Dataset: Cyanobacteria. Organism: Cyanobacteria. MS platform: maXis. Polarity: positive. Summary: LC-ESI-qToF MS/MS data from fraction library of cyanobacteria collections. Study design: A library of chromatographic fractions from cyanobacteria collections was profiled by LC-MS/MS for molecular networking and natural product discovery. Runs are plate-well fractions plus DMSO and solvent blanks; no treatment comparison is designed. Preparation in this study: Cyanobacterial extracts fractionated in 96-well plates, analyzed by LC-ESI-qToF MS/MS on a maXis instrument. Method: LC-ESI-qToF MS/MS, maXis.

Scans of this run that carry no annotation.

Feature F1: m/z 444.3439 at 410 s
++++ (above 50% of base peak): 148.078; 410.218; 441.270; 418.058; 426.226; 399.446; 408.275; 285.109; 167.069; 154.035; 391.222; 187.033; 204.067; 364.055

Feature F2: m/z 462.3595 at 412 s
++++ (above 50% of base peak): 437.080; 460.258; 459.284; 357.107; 297.174; 268.317; 357.006; 334.306; 421.077; 416.835; 365.332; 379.799; 423.059; 129.051

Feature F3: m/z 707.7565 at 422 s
+ (below 5%): 422.268; 338.957; 476.872; 322.159; 242.976; 608.377; 705.450; 166.114; 216.926; 384.277 | ++ (5-20%): 349.291 | +++ (20-50%): 348.286; 383.277 | ++++ (above 50% of base peak): 382.271

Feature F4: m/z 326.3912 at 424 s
+ (below 5%): 296.286; 184.168; 224.202; 111.116; 102.004; 93.056; 164.990; 253.299; 210.180; 109.104; 221.107 | ++ (5-20%): 295.282; 286.313 | ++++ (above 50% of base peak): 294.279

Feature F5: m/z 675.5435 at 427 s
+ (below 5%): 367.207; 233.119; 350.241; 293.079; 368.190; 176.123 | ++ (5-20%): 349.289; 351.184; 350.286; 561.849; 226.954 | +++ (20-50%): 350.181 | ++++ (above 50% of base peak): 349.177; 348.286

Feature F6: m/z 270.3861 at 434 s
+++ (20-50%): 158.956; 237.137; 142.966; 152.982; 201.102; 190.086; 227.026 | ++++ (above 50% of base peak): 251.196; 153.174; 121.102; 135.054; 233.934; 167.113; 249.919

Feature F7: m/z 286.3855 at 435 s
++ (5-20%): 220.933; 268.300; 163.168; 141.173; 149.131; 113.138; 131.934; 211.093; 282.184; 249.178; 213.224; 221.223 | +++ (20-50%): 284.295 | ++++ (above 50% of base peak): 284.331

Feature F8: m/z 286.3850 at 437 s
++ (5-20%): 284.295; 268.300; 220.940; 228.241; 263.147; 244.881; 127.044; 127.109; 116.101; 133.932; 240.911; 189.160; 223.077 | ++++ (above 50% of base peak): 284.331

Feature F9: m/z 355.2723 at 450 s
++++ (above 50% of base peak): 265.146; 348.159; 282.312; 288.921; 312.909; 291.132; 323.153; 313.878; 293.908; 223.133; 283.315; 338.310; 295.158; 297.178

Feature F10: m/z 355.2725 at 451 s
+++ (20-50%): 100.040; 164.010; 297.332; 295.151; 323.149; 326.042; 280.852; 309.127; 220.942; 220.079 | ++++ (above 50% of base peak): 282.317; 298.310; 170.107; 324.162

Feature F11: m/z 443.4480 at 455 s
+++ (20-50%): 360.228; 279.194; 305.899; 419.044; 438.211; 248.105 | ++++ (above 50% of base peak): 441.291; 384.252; 291.230; 272.239; 367.881; 293.217; 280.196; 325.317

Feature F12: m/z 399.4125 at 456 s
++++ (above 50% of base peak): 375.974; 180.213; 332.944; 397.280; 397.238; 341.060; 345.199; 300.981; 234.123; 329.239; 396.417; 263.939; 246.223; 357.070

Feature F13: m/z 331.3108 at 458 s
+++ (20-50%): 266.115; 107.070; 329.243; 317.026; 122.053; 249.143; 309.119; 116.062 | ++++ (above 50% of base peak): 313.081; 329.174; 230.867; 196.939; 242.945; 159.981

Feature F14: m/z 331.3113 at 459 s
+++ (20-50%): 189.144; 108.012; 329.213; 260.979; 328.691; 135.047; 201.136; 287.898; 140.139; 133.091; 316.261; 220.900 | ++++ (above 50% of base peak): 329.184; 329.239

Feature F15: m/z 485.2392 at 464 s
++++ (above 50% of base peak): 293.206; 288.922; 446.167; 254.152; 427.821; 359.865; 386.161; 277.185; 441.297; 420.184; 406.247; 401.178; 483.254; 423.974

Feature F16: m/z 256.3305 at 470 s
++++ (above 50% of base peak): 189.161; 214.915; 98.060; 149.131; 218.918; 178.995; 223.130; 116.105; 151.115; 229.081; 230.208; 195.142; 95.084; 102.091

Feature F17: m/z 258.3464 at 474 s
++ (5-20%): 228.945; 97.062; 208.178; 162.970; 143.998; 202.145; 229.033; 130.999; 182.082; 147.114 | +++ (20-50%): 207.171; 178.989; 189.177 | ++++ (above 50% of base peak): 256.264

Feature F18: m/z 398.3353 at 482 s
+++ (20-50%): 357.145; 334.117; 341.129; 130.967; 357.205; 135.061 | ++++ (above 50% of base peak): 262.921; 141.166; 321.199; 307.857; 349.151; 128.068; 155.029; 236.057

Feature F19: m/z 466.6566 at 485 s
++++ (above 50% of base peak): 353.263; 330.939; 352.714; 372.874; 356.198; 286.310; 413.801; 199.183; 399.935; 332.929; 353.862; 345.849; 319.347; 352.875

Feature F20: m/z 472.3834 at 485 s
++++ (above 50% of base peak): 419.121; 442.226; 296.252; 356.904; 377.959; 145.062; 293.205; 328.197; 470.346; 170.016; 470.255

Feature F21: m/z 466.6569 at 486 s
++++ (above 50% of base peak): 294.249; 303.890; 361.013; 391.175; 406.974; 297.075; 423.356; 226.942; 282.910; 452.241; 424.228; 454.202; 167.074; 362.986

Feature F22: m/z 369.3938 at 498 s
++++ (above 50% of base peak): 314.343; 185.021; 331.265; 221.812; 324.337; 301.173; 352.310; 220.930; 272.291; 301.225; 321.213; 367.339; 288.891; 174.792

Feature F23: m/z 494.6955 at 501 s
+++ (20-50%): 229.216; 271.311; 279.157; 294.942; 356.912; 424.909; 492.298; 293.175; 429.251 | ++++ (above 50% of base peak): 288.919; 362.927; 425.143; 226.948; 242.198

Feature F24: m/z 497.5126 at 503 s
++ (5-20%): 290.920; 276.156; 270.322; 301.208; 495.419; 464.161; 430.919; 311.186; 286.219; 336.153; 444.165 | ++++ (above 50% of base peak): 494.564; 495.565; 226.950

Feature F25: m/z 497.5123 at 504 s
++ (5-20%): 491.048; 469.698; 418.803; 158.966; 337.033; 332.083; 410.993; 453.023; 270.312; 368.801 | +++ (20-50%): 362.928 | ++++ (above 50% of base peak): 494.563; 495.569; 226.951

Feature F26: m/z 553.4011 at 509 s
+++ (20-50%): 419.883; 418.887; 461.789; 391.218; 420.185; 528.007; 409.285; 510.003 | ++++ (above 50% of base peak): 551.356; 226.951; 453.265; 528.986; 260.138; 294.946

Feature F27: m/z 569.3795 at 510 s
+++ (20-50%): 294.938; 537.712; 220.966; 314.936; 430.905; 313.176; 350.893; 184.975; 358.165; 428.176; 520.585; 301.167 | ++++ (above 50% of base peak): 226.948; 362.924

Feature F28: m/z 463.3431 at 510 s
++++ (above 50% of base peak): 262.918; 413.705; 384.665; 351.340; 162.972; 149.970; 189.052; 243.283; 363.137; 447.404; 309.182; 226.963; 385.888; 461.315

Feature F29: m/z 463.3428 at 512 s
++++ (above 50% of base peak): 396.153; 108.010; 138.133; 176.031; 257.861; 340.872; 461.140; 158.967; 444.375; 398.894; 127.147; 351.053; 350.308

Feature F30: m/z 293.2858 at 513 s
+++ (20-50%): 160.128; 263.115; 240.177; 215.031; 181.114; 174.900; 258.868; 101.004; 151.057; 183.118 | ++++ (above 50% of base peak): 158.961; 273.216; 226.952; 291.194
